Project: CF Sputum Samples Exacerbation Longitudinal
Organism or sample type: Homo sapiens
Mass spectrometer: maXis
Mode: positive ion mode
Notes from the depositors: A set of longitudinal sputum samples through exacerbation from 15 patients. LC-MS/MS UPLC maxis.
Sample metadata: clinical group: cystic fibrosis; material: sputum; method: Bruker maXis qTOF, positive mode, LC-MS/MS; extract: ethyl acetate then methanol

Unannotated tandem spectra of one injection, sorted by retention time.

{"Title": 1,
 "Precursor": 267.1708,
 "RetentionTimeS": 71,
 "peaks": [[107.090, 38], [120.082, 100], [121.086, 56], [129.105, 62], [130.087, 39], [147.117, 51], [153.068, 40], [162.939, 54], [166.088, 74], [173.131, 57], [198.959, 61], [203.122, 43], [203.916, 54], [231.938, 48]]}

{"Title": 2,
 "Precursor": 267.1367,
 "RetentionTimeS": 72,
 "peaks": [[110.073, 25], [120.082, 100], [121.089, 29], [129.104, 28], [130.087, 20], [134.945, 41], [158.100, 18], [171.045, 20], [173.131, 18], [219.951, 17], [220.935, 21], [225.828, 18], [230.930, 18], [240.942, 19]]}

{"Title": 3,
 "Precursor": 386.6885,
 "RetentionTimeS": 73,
 "peaks": [[159.080, 100], [187.074, 54], [215.143, 66], [244.094, 42], [261.866, 52], [271.912, 50], [272.723, 45], [292.918, 41], [299.910, 41], [300.912, 47], [309.724, 41], [323.856, 39], [330.089, 40], [343.207, 57]]}

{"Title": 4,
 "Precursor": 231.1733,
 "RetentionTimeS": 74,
 "peaks": [[94.998, 69], [95.057, 76], [98.976, 68], [109.102, 79], [116.073, 64], [118.923, 70], [124.112, 100], [138.089, 64], [142.930, 80], [154.990, 67], [170.966, 68], [194.909, 77], [200.924, 66], [201.972, 70]]}

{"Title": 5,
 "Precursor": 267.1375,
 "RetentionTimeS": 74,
 "peaks": [[91.054, 25], [107.049, 16], [120.083, 100], [121.084, 16], [125.075, 15], [129.103, 29], [134.943, 19], [152.951, 28], [177.894, 16], [200.924, 30], [212.944, 17], [243.091, 17], [255.022, 16], [264.915, 21]]}

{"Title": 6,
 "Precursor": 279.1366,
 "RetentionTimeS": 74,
 "peaks": [[110.071, 36], [116.074, 59], [116.933, 29], [119.052, 53], [120.080, 62], [123.051, 30], [134.944, 41], [136.077, 100], [152.959, 39], [175.086, 41], [182.062, 41], [198.912, 30], [198.956, 35], [200.070, 35]]}

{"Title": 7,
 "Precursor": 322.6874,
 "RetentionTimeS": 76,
 "peaks": [[120.024, 53], [147.112, 53], [188.971, 53], [197.135, 96], [198.996, 53], [215.138, 53], [216.139, 78], [234.993, 70], [252.091, 60], [261.914, 100], [262.049, 54], [272.171, 53], [300.909, 57], [306.925, 76]]}

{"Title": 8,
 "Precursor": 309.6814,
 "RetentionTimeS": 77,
 "peaks": [[111.096, 85], [129.104, 100], [157.063, 89], [168.054, 64], [191.059, 60], [249.063, 79], [254.898, 73], [264.898, 72], [266.940, 61], [271.020, 77], [277.900, 75], [288.930, 65], [294.932, 62], [299.912, 66]]}

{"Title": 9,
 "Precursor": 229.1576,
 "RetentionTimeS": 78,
 "peaks": [[110.070, 84], [118.941, 54], [127.001, 64], [128.040, 51], [139.086, 52], [140.084, 52], [148.910, 59], [154.950, 93], [155.923, 52], [158.971, 100], [173.935, 54], [176.971, 60], [190.075, 52], [191.943, 56]]}

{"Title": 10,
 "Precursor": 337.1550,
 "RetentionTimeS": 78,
 "peaks": [[120.082, 100], [121.084, 13], [122.089, 9], [129.106, 7], [130.091, 8], [134.937, 7], [177.106, 25], [220.187, 10], [266.888, 7], [290.897, 10], [292.923, 7], [299.903, 8], [302.907, 7], [312.911, 13]]}

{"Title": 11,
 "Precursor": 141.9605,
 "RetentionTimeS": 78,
 "peaks": [[91.054, 13], [92.027, 46], [97.958, 64], [97.997, 58], [110.974, 47], [115.058, 45], [116.050, 16], [117.059, 100], [120.055, 17]]}

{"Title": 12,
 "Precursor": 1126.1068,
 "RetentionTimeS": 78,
 "peaks": [[118.066, 15], [146.071, 12], [159.084, 11], [188.073, 43], [189.078, 12], [203.059, 11], [204.056, 11], [205.098, 100], [205.130, 10], [903.510, 12], [922.004, 23], [949.386, 12], [950.613, 10], [951.036, 14]]}

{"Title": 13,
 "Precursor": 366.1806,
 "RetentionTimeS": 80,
 "peaks": [[127.086, 31], [155.082, 36], [176.084, 53], [207.041, 25], [213.127, 49], [221.104, 100], [238.136, 25], [239.012, 31], [249.104, 77], [253.124, 38], [288.930, 32], [298.903, 27], [314.198, 25], [366.178, 29]]}

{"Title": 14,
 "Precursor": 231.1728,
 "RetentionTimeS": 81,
 "peaks": [[93.044, 57], [116.931, 72], [145.007, 56], [146.919, 64], [154.943, 60], [156.016, 62], [158.924, 100], [163.961, 63], [178.955, 55], [185.022, 70], [191.938, 55], [200.956, 90], [201.949, 61], [214.941, 56]]}

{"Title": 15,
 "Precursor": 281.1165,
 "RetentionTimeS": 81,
 "peaks": [[114.097, 17], [116.939, 18], [120.081, 100], [131.003, 16], [136.075, 37], [143.070, 16], [146.060, 26], [150.040, 15], [175.090, 24], [192.089, 16], [221.931, 17], [231.936, 17], [234.932, 18], [260.904, 17]]}

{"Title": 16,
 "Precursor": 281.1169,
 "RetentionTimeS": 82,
 "peaks": [[103.055, 29], [116.071, 21], [119.050, 24], [120.082, 100], [129.105, 22], [136.076, 16], [137.008, 13], [146.061, 21], [154.067, 14], [171.961, 15], [223.132, 14], [236.900, 18], [261.898, 15], [271.951, 17]]}

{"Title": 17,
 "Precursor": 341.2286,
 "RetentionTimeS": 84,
 "peaks": [[110.073, 94], [129.106, 51], [205.107, 37], [226.160, 37], [231.098, 44], [263.180, 54], [264.183, 41], [274.900, 41], [276.174, 100], [281.896, 39], [310.716, 37], [313.224, 37], [331.251, 37], [339.224, 39]]}

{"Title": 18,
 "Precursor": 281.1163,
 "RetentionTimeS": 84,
 "peaks": [[91.050, 24], [120.083, 100], [121.087, 42], [134.945, 26], [136.075, 35], [137.081, 40], [152.952, 50], [158.997, 30], [166.087, 24], [181.917, 27], [182.058, 24], [209.969, 25], [230.928, 34], [248.944, 28]]}

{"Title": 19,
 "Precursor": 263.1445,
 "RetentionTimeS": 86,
 "peaks": [[86.104, 45], [128.985, 44], [136.041, 47], [136.924, 46], [146.062, 80], [147.047, 68], [178.935, 51], [179.987, 45], [188.073, 100], [198.960, 51], [220.939, 45], [236.950, 71], [250.079, 48], [254.953, 93]]}

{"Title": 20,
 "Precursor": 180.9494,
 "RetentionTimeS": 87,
 "peaks": [[59.086, 29], [101.957, 31], [102.936, 38], [107.051, 46], [115.055, 42], [116.936, 100], [117.931, 38], [134.945, 75], [152.955, 69], [159.964, 32], [168.960, 44], [170.961, 33], [174.989, 44], [179.000, 31]]}

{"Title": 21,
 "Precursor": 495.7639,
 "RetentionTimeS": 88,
 "peaks": [[127.042, 33], [127.089, 81], [252.140, 45], [370.847, 36], [376.452, 34], [386.109, 42], [404.659, 41], [418.729, 100], [419.227, 62], [419.739, 36], [430.125, 35], [445.327, 34], [453.957, 34], [495.760, 48]]}

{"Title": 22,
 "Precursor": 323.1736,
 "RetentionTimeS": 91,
 "peaks": [[116.931, 22], [119.054, 25], [120.082, 100], [136.077, 36], [141.066, 27], [143.030, 23], [183.049, 24], [184.068, 24], [196.082, 25], [223.007, 23], [240.878, 23], [251.923, 26], [255.875, 25], [290.909, 27]]}

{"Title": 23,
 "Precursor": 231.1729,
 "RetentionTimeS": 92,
 "peaks": [[116.072, 100], [133.979, 36], [137.970, 32], [144.000, 32], [147.931, 32], [152.957, 31], [159.952, 36], [160.915, 30], [168.926, 53], [176.900, 42], [183.957, 31], [193.972, 34], [199.932, 32], [202.949, 39]]}

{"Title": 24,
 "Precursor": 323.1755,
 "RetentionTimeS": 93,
 "peaks": [[113.073, 100], [179.080, 51], [181.027, 48], [183.081, 45], [198.953, 49], [216.886, 58], [232.947, 54], [245.873, 46], [249.909, 48], [251.933, 45], [270.899, 69], [273.903, 59], [279.922, 47], [290.904, 78]]}

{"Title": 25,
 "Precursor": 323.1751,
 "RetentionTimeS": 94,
 "peaks": [[120.082, 100], [129.106, 40], [130.036, 37], [131.970, 38], [153.002, 40], [166.088, 60], [166.140, 37], [185.955, 36], [207.907, 36], [211.136, 36], [277.927, 45], [288.916, 40], [293.034, 40], [300.912, 39]]}

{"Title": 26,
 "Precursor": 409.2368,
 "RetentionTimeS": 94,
 "peaks": [[116.078, 39], [195.115, 43], [292.908, 53], [299.901, 41], [304.051, 38], [312.184, 41], [312.686, 100], [324.903, 38], [330.911, 38], [334.861, 52], [344.866, 40], [360.393, 41], [370.895, 47], [380.244, 45]]}

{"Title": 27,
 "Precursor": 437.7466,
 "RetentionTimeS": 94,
 "peaks": [[110.075, 80], [127.085, 93], [155.083, 100], [283.183, 66], [320.000, 58], [358.827, 50], [372.028, 49], [372.851, 75], [373.873, 55], [380.234, 75], [380.412, 53], [381.675, 53], [391.327, 55], [408.664, 52]]}

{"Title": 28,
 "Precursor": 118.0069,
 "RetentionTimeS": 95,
 "peaks": [[97.993, 75], [103.057, 100], [105.899, 54], [115.947, 73]]}

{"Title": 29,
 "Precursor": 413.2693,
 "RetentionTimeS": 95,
 "peaks": [[187.111, 63], [263.724, 71], [290.088, 71], [294.884, 60], [301.078, 60], [312.226, 59], [312.983, 64], [314.855, 69], [332.856, 88], [334.870, 61], [341.240, 65], [355.896, 100], [365.132, 63], [391.264, 68]]}

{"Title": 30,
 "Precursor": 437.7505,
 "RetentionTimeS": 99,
 "peaks": [[127.090, 100], [155.081, 77], [308.094, 29], [328.385, 33], [332.186, 37], [353.206, 34], [354.201, 30], [360.703, 30], [362.107, 31], [376.842, 42], [389.860, 47], [390.855, 30], [397.195, 31], [420.735, 33]]}

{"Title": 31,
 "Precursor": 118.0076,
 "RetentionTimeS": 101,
 "peaks": [[115.971, 100]]}

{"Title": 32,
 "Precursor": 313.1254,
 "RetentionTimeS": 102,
 "peaks": [[136.078, 71], [177.041, 51], [186.028, 51], [206.086, 52], [207.898, 50], [242.926, 80], [242.930, 56], [260.900, 81], [260.938, 58], [263.913, 77], [278.903, 55], [294.927, 63], [296.917, 100], [299.889, 53]]}

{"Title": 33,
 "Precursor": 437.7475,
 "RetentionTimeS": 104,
 "peaks": [[127.086, 42], [155.085, 100], [201.068, 27], [244.135, 37], [283.177, 32], [328.818, 27], [349.833, 26], [350.388, 29], [351.215, 28], [352.357, 30], [353.928, 27], [361.713, 26], [368.887, 51], [413.851, 28]]}

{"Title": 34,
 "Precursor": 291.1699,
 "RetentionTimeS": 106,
 "peaks": [[129.102, 100], [130.109, 34], [143.116, 37], [176.060, 39], [186.044, 36], [188.078, 35], [191.946, 38], [196.917, 34], [214.920, 49], [230.927, 34], [231.940, 34], [245.047, 42], [272.940, 47], [279.945, 38]]}

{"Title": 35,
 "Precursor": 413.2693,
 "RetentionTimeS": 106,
 "peaks": [[136.073, 64], [238.951, 45], [264.144, 46], [284.119, 48], [289.820, 50], [296.341, 44], [298.885, 46], [316.851, 52], [334.866, 77], [350.875, 48], [352.870, 87], [370.888, 100], [386.199, 48], [394.859, 46]]}

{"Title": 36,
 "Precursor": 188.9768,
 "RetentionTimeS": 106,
 "peaks": [[97.992, 42], [100.961, 44], [100.989, 51], [116.935, 58], [132.002, 46], [134.064, 42], [141.113, 47], [147.015, 49], [147.032, 56], [152.954, 92], [158.120, 43], [158.969, 100], [161.959, 45], [168.028, 46]]}

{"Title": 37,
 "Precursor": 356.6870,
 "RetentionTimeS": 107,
 "peaks": [[102.056, 77], [110.074, 86], [174.955, 51], [208.952, 54], [212.920, 58], [230.928, 100], [258.757, 51], [260.916, 91], [290.907, 65], [292.908, 56], [299.900, 50], [308.905, 69], [326.131, 55], [327.913, 52]]}

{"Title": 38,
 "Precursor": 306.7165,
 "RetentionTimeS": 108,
 "peaks": [[120.081, 36], [188.042, 26], [190.064, 27], [203.048, 28], [214.081, 26], [215.148, 76], [228.913, 28], [230.957, 28], [244.172, 26], [253.168, 100], [260.921, 41], [261.003, 29], [263.904, 57], [281.001, 30]]}

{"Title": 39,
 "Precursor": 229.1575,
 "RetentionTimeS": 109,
 "peaks": [[109.991, 42], [110.072, 47], [111.072, 48], [116.072, 100], [116.930, 49], [119.086, 41], [128.970, 44], [143.945, 50], [182.984, 51], [183.952, 49], [191.944, 90], [192.934, 43], [200.003, 49], [200.949, 86]]}

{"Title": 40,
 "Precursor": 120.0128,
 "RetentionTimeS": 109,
 "peaks": [[105.073, 35], [106.461, 29], [107.080, 48], [116.930, 100]]}

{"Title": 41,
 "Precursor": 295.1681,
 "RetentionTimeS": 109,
 "peaks": [[110.076, 57], [113.072, 51], [119.054, 52], [120.011, 49], [123.043, 48], [178.064, 54], [182.973, 54], [212.918, 54], [216.892, 69], [244.070, 54], [252.935, 52], [261.917, 48], [274.923, 49], [278.908, 100]]}

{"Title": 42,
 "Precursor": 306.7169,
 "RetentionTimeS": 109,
 "peaks": [[115.089, 91], [152.954, 74], [196.082, 62], [215.142, 77], [216.147, 62], [219.945, 71], [223.020, 62], [224.898, 64], [245.902, 100], [253.173, 79], [255.111, 64], [263.911, 79], [286.910, 70], [297.068, 62]]}

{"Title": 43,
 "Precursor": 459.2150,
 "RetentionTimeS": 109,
 "peaks": [[270.172, 48], [275.052, 44], [275.108, 54], [321.094, 46], [323.194, 57], [327.880, 45], [344.364, 44], [359.876, 44], [360.042, 46], [369.247, 50], [370.885, 100], [388.896, 46], [394.337, 48], [457.228, 50]]}

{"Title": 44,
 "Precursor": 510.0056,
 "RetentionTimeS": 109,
 "peaks": [[221.100, 48], [345.943, 61], [361.187, 53], [367.013, 49], [370.893, 64], [375.911, 54], [384.823, 52], [388.898, 100], [390.835, 58], [393.310, 55], [404.875, 50], [424.830, 48], [442.974, 54], [507.259, 70]]}

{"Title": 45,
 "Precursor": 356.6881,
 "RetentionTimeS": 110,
 "peaks": [[101.071, 71], [111.062, 88], [118.087, 97], [154.067, 73], [194.907, 73], [218.937, 82], [230.924, 86], [236.077, 89], [246.095, 73], [261.933, 71], [268.960, 100], [276.943, 75], [298.098, 75], [299.907, 71]]}

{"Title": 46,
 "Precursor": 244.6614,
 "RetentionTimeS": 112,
 "peaks": [[101.951, 49], [129.102, 96], [134.945, 37], [163.892, 40], [182.938, 51], [183.151, 40], [191.946, 47], [204.930, 42], [208.967, 42], [212.923, 37], [214.189, 37], [214.921, 38], [221.933, 100], [239.941, 38]]}

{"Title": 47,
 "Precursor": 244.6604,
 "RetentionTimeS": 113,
 "peaks": [[91.060, 59], [97.077, 61], [129.105, 100], [134.942, 59], [136.936, 62], [139.092, 59], [141.968, 71], [159.112, 66], [167.090, 62], [168.005, 59], [174.129, 58], [197.105, 93], [204.922, 67], [230.937, 86]]}

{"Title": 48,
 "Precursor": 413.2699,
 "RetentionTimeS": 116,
 "peaks": [[188.105, 38], [216.930, 36], [247.042, 38], [263.136, 39], [292.904, 44], [296.914, 37], [334.856, 60], [350.884, 40], [354.880, 46], [368.893, 40], [370.886, 100], [371.880, 46], [380.378, 38], [392.872, 47]]}

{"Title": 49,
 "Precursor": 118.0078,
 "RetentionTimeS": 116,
 "peaks": [[97.930, 83], [97.992, 80], [99.975, 100], [112.010, 77], [113.944, 51]]}

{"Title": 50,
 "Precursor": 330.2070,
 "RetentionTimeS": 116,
 "peaks": [[116.074, 50], [185.955, 53], [202.029, 49], [217.123, 100], [229.161, 50], [233.935, 80], [248.781, 55], [260.919, 61], [263.905, 78], [268.940, 50], [273.911, 53], [285.063, 53], [290.908, 83], [326.120, 51]]}

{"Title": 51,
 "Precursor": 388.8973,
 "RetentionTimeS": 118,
 "peaks": [[129.107, 73], [149.025, 100], [171.116, 86], [231.101, 75], [243.139, 85], [259.099, 65], [276.896, 92], [290.917, 56], [312.919, 87], [318.688, 63], [331.008, 58], [350.877, 91], [370.886, 68], [386.919, 65]]}

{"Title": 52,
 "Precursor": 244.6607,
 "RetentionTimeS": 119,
 "peaks": [[122.070, 63], [129.102, 91], [148.950, 68], [170.962, 65], [174.195, 68], [176.900, 64], [187.031, 64], [192.965, 69], [199.997, 62], [200.950, 65], [201.077, 62], [212.921, 100], [219.927, 65], [227.101, 64]]}

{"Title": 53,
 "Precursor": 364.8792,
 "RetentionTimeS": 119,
 "peaks": [[182.030, 38], [183.079, 36], [184.084, 43], [188.100, 35], [203.920, 41], [213.043, 38], [227.102, 52], [239.086, 36], [244.169, 43], [308.132, 39], [310.211, 44], [323.875, 100], [335.364, 41], [361.903, 39]]}

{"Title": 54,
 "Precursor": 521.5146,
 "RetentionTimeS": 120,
 "peaks": [[155.081, 47], [276.122, 45], [330.071, 51], [347.232, 47], [421.861, 46], [424.489, 71], [426.970, 45], [430.869, 44], [443.846, 65], [451.495, 75], [481.496, 48], [492.233, 49], [498.501, 78], [507.513, 100]]}

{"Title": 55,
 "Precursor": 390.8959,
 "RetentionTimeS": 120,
 "peaks": [[132.102, 66], [149.023, 62], [246.935, 52], [260.913, 60], [298.198, 52], [312.828, 57], [312.914, 59], [316.017, 52], [318.727, 65], [322.025, 55], [324.121, 60], [329.974, 52], [331.019, 54], [357.234, 100]]}

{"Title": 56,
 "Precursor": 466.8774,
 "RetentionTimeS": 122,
 "peaks": [[136.080, 63], [256.891, 64], [259.014, 55], [260.146, 61], [294.897, 53], [319.381, 55], [321.857, 56], [328.053, 72], [335.331, 56], [350.877, 100], [352.879, 99], [359.250, 64], [372.887, 74], [380.378, 70]]}

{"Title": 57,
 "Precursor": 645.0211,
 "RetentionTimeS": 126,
 "peaks": [[219.131, 42], [412.132, 43], [442.425, 43], [484.164, 41], [485.812, 41], [493.054, 50], [493.306, 44], [497.954, 44], [534.020, 63], [549.981, 45], [554.817, 46], [581.519, 44], [624.185, 40], [645.020, 100]]}

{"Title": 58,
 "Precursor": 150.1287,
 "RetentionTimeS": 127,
 "peaks": [[90.976, 30], [104.058, 30], [106.006, 32], [110.972, 56], [116.933, 39], [118.066, 30], [120.080, 34], [132.080, 41], [134.098, 100], [134.944, 61], [135.106, 74], [136.112, 30], [148.109, 36], [150.128, 53]]}

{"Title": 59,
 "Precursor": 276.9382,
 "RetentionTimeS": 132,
 "peaks": [[130.091, 62], [134.061, 63], [134.944, 88], [152.954, 100], [163.025, 63], [165.899, 80], [182.941, 60], [192.953, 66], [196.910, 71], [205.112, 60], [218.951, 80], [230.935, 87], [233.932, 66], [239.936, 64]]}

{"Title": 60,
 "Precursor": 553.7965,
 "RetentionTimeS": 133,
 "peaks": [[264.157, 36], [302.094, 35], [319.672, 38], [328.198, 38], [341.190, 100], [370.905, 35], [383.716, 68], [387.244, 40], [402.017, 34], [415.070, 39], [417.820, 33], [448.668, 41], [449.305, 39], [462.940, 36]]}

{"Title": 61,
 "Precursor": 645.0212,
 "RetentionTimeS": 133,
 "peaks": [[245.115, 57], [246.145, 62], [282.120, 57], [329.125, 100], [388.988, 60], [396.208, 56], [397.195, 55], [420.709, 53], [508.944, 54], [531.957, 54], [567.528, 55], [581.250, 56], [605.718, 63], [645.023, 54]]}

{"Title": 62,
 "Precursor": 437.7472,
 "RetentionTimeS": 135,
 "peaks": [[127.087, 100], [155.084, 59], [156.084, 27], [195.113, 32], [249.132, 25], [252.135, 25], [260.923, 22], [262.933, 32], [283.178, 29], [312.177, 44], [312.683, 32], [349.188, 22], [380.226, 32], [409.231, 22]]}

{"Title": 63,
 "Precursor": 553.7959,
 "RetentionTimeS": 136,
 "peaks": [[328.681, 34], [341.186, 100], [402.732, 20], [418.235, 24], [420.913, 20], [424.469, 19], [432.212, 19], [453.241, 22], [481.763, 20], [482.130, 20], [482.838, 20], [497.572, 19], [506.177, 20], [506.820, 23]]}

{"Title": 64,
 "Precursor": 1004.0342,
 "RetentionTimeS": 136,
 "peaks": [[293.140, 11], [417.185, 12], [644.005, 14], [715.423, 11], [725.208, 19], [845.789, 15], [857.696, 14], [866.731, 8], [937.570, 7], [944.012, 100], [944.988, 51], [945.631, 9], [946.011, 10], [947.015, 10]]}

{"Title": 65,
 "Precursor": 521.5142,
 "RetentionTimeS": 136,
 "peaks": [[244.110, 53], [341.397, 58], [392.829, 83], [395.481, 89], [398.462, 54], [417.043, 59], [435.894, 58], [442.495, 58], [451.087, 58], [451.994, 59], [463.685, 56], [468.338, 58], [480.490, 81], [498.505, 100]]}

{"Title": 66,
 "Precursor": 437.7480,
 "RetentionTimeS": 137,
 "peaks": [[127.086, 67], [155.083, 100], [195.113, 24], [195.118, 19], [196.118, 27], [244.134, 31], [252.140, 21], [312.690, 26], [330.386, 22], [333.170, 24], [348.977, 19], [367.997, 19], [374.863, 22], [380.233, 42]]}

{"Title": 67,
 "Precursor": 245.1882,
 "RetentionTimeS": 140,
 "peaks": [[107.053, 71], [115.006, 63], [122.071, 74], [134.942, 100], [161.959, 87], [166.946, 59], [175.935, 59], [176.899, 74], [181.922, 80], [188.930, 59], [199.927, 70], [212.921, 74], [227.896, 60], [233.981, 67]]}

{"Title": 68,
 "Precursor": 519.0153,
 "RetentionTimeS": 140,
 "peaks": [[268.135, 52], [286.917, 56], [320.160, 48], [393.468, 46], [398.875, 45], [404.497, 52], [424.477, 51], [427.262, 51], [440.652, 47], [442.494, 100], [451.504, 56], [480.478, 77], [500.809, 49], [507.507, 74]]}

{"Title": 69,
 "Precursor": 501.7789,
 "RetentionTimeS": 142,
 "peaks": [[130.093, 52], [147.114, 100], [155.083, 54], [171.117, 51], [187.116, 51], [381.733, 52], [391.335, 65], [402.820, 53], [407.093, 55], [421.068, 61], [441.296, 69], [455.391, 58], [456.722, 52], [494.257, 56]]}

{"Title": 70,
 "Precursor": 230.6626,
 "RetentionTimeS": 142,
 "peaks": [[97.998, 68], [143.998, 100], [147.112, 95], [158.930, 86], [163.966, 59], [173.932, 82], [183.971, 60], [194.017, 57], [194.910, 73], [201.947, 69], [202.023, 64], [211.064, 71], [212.920, 93], [221.927, 57]]}

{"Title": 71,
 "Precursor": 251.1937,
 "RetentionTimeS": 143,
 "peaks": [[128.027, 28], [129.103, 100], [145.960, 28], [172.973, 29], [174.043, 28], [181.917, 26], [182.936, 28], [184.968, 27], [191.938, 27], [200.950, 38], [210.951, 44], [216.941, 39], [232.103, 26], [234.949, 39]]}

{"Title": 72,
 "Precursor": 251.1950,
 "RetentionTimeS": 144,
 "peaks": [[100.993, 29], [110.069, 34], [129.103, 100], [147.112, 33], [152.144, 37], [158.932, 34], [162.941, 35], [191.943, 61], [198.930, 32], [200.945, 38], [225.164, 43], [230.932, 38], [234.948, 51], [235.946, 30]]}

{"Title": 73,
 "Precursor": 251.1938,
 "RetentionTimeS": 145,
 "peaks": [[101.113, 19], [129.104, 100], [147.112, 34], [158.902, 25], [171.120, 22], [175.118, 20], [180.038, 25], [197.168, 40], [200.946, 54], [216.931, 48], [230.959, 21], [234.947, 51], [239.933, 19], [243.176, 33]]}

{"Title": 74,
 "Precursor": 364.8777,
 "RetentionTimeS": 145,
 "peaks": [[129.104, 42], [136.076, 24], [141.103, 28], [147.114, 25], [159.112, 49], [169.101, 18], [171.077, 26], [199.108, 48], [244.167, 100], [245.168, 26], [306.856, 21], [315.198, 20], [320.151, 17], [323.870, 18]]}

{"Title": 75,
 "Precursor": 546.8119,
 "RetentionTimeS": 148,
 "peaks": [[199.109, 50], [244.166, 46], [365.721, 23], [371.909, 26], [426.994, 22], [431.030, 25], [433.763, 70], [451.374, 23], [458.855, 24], [470.982, 27], [472.713, 30], [483.708, 24], [507.517, 23], [546.813, 100]]}

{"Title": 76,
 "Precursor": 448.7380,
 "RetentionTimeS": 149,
 "peaks": [[127.088, 50], [185.172, 32], [203.142, 100], [217.082, 58], [244.127, 58], [245.079, 87], [251.204, 36], [348.383, 38], [354.906, 37], [368.096, 33], [381.065, 36], [388.149, 34], [396.866, 35], [398.339, 39]]}

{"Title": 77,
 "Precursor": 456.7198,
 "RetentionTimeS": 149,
 "peaks": [[247.057, 32], [292.074, 32], [308.366, 30], [324.082, 31], [335.162, 41], [360.716, 44], [368.119, 31], [368.658, 31], [377.170, 31], [383.723, 31], [392.699, 32], [417.202, 38], [451.095, 31], [456.724, 100]]}

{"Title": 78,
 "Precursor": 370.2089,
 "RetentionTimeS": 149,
 "peaks": [[120.083, 35], [129.104, 76], [147.116, 23], [159.113, 43], [165.102, 26], [199.111, 34], [226.155, 28], [227.104, 50], [227.161, 25], [244.168, 100], [256.128, 43], [278.126, 25], [297.892, 35], [308.185, 39]]}

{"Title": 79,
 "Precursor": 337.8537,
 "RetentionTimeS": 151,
 "peaks": [[110.070, 75], [127.089, 43], [129.104, 64], [155.084, 39], [156.083, 34], [162.106, 35], [166.064, 36], [210.067, 33], [235.123, 100], [244.129, 79], [276.903, 39], [283.178, 50], [312.919, 37], [313.912, 36]]}

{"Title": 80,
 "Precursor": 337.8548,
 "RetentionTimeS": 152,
 "peaks": [[110.072, 94], [120.082, 42], [127.088, 57], [129.103, 42], [136.076, 27], [155.081, 25], [166.062, 41], [207.130, 49], [226.146, 25], [227.109, 25], [235.120, 85], [244.133, 100], [283.178, 31], [290.898, 34]]}

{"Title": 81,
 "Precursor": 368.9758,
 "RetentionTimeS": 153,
 "peaks": [[110.072, 14], [129.103, 100], [130.110, 13], [141.103, 20], [147.113, 24], [155.119, 18], [170.101, 13], [199.109, 14], [226.158, 98], [227.108, 16], [244.169, 35], [254.150, 16], [269.198, 30], [348.207, 17]]}

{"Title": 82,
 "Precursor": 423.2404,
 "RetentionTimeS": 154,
 "peaks": [[126.055, 41], [129.105, 19], [167.118, 12], [223.102, 13], [237.128, 19], [254.165, 15], [278.162, 14], [283.147, 14], [326.186, 100], [326.685, 23], [338.191, 13], [366.210, 22], [374.712, 23], [375.216, 16]]}

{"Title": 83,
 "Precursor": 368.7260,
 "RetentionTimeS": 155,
 "peaks": [[101.071, 14], [110.071, 13], [120.082, 13], [129.104, 100], [130.088, 14], [136.076, 18], [147.115, 14], [223.111, 16], [226.159, 56], [227.106, 22], [244.168, 60], [253.093, 14], [323.212, 21], [358.212, 15]]}

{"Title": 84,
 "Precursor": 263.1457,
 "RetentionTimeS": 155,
 "peaks": [[113.109, 34], [118.066, 43], [136.077, 50], [141.103, 34], [146.062, 50], [153.064, 33], [168.999, 42], [188.072, 43], [192.009, 34], [216.942, 34], [218.937, 41], [234.951, 100], [237.111, 38], [256.958, 36]]}

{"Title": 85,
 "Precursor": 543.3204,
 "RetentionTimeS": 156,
 "peaks": [[129.103, 20], [130.085, 15], [145.099, 32], [147.115, 30], [155.082, 16], [248.163, 45], [296.164, 14], [301.198, 15], [319.201, 14], [334.162, 16], [397.209, 26], [501.378, 14], [527.359, 23], [543.319, 100]]}

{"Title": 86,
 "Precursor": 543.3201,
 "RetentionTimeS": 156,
 "peaks": [[126.092, 15], [129.104, 44], [130.087, 19], [145.101, 21], [147.115, 41], [173.095, 19], [187.110, 16], [225.126, 17], [230.151, 18], [248.163, 97], [296.167, 26], [319.202, 25], [397.209, 20], [543.318, 100]]}

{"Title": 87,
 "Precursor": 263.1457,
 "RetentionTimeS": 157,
 "peaks": [[98.100, 29], [104.055, 38], [110.073, 59], [112.091, 30], [120.080, 100], [121.014, 30], [132.087, 41], [141.101, 36], [146.062, 29], [147.010, 28], [188.076, 45], [189.100, 46], [221.956, 27], [225.132, 40]]}

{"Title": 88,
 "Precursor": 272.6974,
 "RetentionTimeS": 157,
 "peaks": [[90.031, 43], [110.072, 65], [120.082, 55], [129.102, 100], [136.078, 49], [147.114, 43], [170.059, 40], [175.057, 38], [181.105, 44], [185.129, 77], [195.124, 40], [209.145, 64], [228.213, 48], [230.935, 74]]}

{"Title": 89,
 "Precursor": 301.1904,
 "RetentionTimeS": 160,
 "peaks": [[110.073, 18], [112.087, 10], [129.104, 100], [136.076, 17], [153.073, 11], [183.125, 19], [195.079, 10], [200.153, 19], [213.089, 13], [222.127, 11], [227.117, 14], [240.136, 22], [272.137, 41], [289.162, 18]]}

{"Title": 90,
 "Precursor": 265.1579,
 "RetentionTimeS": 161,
 "peaks": [[91.060, 7], [102.056, 9], [103.055, 12], [107.049, 7], [116.076, 8], [120.082, 100], [121.084, 17], [129.104, 17], [130.067, 7], [166.091, 21], [170.062, 10], [194.078, 8], [235.961, 7], [236.952, 8]]}

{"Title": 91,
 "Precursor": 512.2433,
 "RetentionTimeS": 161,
 "peaks": [[110.073, 66], [116.072, 100], [129.105, 24], [172.075, 18], [215.143, 16], [229.159, 91], [239.118, 17], [258.127, 21], [267.118, 18], [286.118, 50], [360.707, 14], [374.199, 15], [439.167, 16], [497.241, 19]]}
